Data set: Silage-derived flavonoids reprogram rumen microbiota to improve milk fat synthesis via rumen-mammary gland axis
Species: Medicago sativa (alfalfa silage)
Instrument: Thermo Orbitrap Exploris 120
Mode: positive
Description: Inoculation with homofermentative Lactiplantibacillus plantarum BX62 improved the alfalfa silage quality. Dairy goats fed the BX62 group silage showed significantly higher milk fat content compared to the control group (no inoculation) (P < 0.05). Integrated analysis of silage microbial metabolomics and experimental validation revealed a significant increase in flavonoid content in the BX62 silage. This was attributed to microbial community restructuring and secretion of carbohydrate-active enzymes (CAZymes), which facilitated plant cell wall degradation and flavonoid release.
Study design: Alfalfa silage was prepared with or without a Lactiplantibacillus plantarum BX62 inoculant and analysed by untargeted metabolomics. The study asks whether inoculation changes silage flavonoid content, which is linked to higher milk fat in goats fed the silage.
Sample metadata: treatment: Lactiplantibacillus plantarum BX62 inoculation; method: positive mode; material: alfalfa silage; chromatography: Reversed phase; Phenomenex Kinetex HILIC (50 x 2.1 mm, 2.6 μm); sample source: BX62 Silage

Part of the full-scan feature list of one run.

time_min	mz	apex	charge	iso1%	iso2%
4.68	446.2878	4.3e6	1	25	-
4.68	352.2841	4.0e6	1	21	-
4.68	335.1981	3.5e6	-	-	-
4.68	845.5016	2.6e6	1	50	-
4.68	453.3187	2.0e6	-	-	-
4.68	439.2457	1.4e6	-	-	-
4.68	593.2759	9.4e6	1	41	-
4.68	672.5255	7.2e6	1	42	-
4.68	565.2446	5.4e6	1	35	-
4.68	643.4184	3.9e6	1	38	-
4.68	677.4808	3.9e6	1	42	-
4.68	418.2926	3.6e6	1	40	-
4.68	421.2927	2.9e6	1	28	-
4.68	349.2524	2.8e6	-	-	-
4.68	489.3189	2.7e6	1	36	-
4.68	423.3099	2.5e6	-	-	-
4.68	547.3607	2.5e6	1	32	-
4.68	201.1484	2.1e6	-	-	-
4.68	371.3266	2.0e6	-	-	-
4.68	398.2900	1.8e6	-	-	-
4.68	283.2268	1.8e6	-	-	-
4.68	403.2820	1.6e6	-	-	-
4.68	502.3555	1.6e6	-	-	-
4.68	398.3267	1.4e6	-	-	-
4.68	487.3410	1.3e6	-	-	-
4.68	431.2771	1.3e6	-	-	-
4.69	639.2454	7.7e6	1	42	12
4.69	299.2580	6.8e6	1	19	-
4.69	367.2631	6.8e6	1	25	-
4.69	377.2665	6.0e6	1	24	-
4.69	403.2457	5.3e6	1	20	-
4.69	655.4989	4.8e6	1	42	-
4.69	433.2925	4.5e6	1	24	-
4.69	554.5143	3.6e6	1	33	-
4.69	645.4337	2.9e6	1	41	-
4.69	355.2842	2.7e6	-	-	-
4.69	193.1585	2.1e6	-	-	-
4.69	435.3082	2.0e6	-	-	-
4.69	430.3164	2.0e6	-	-	-
4.69	647.4506	1.9e6	1	48	-
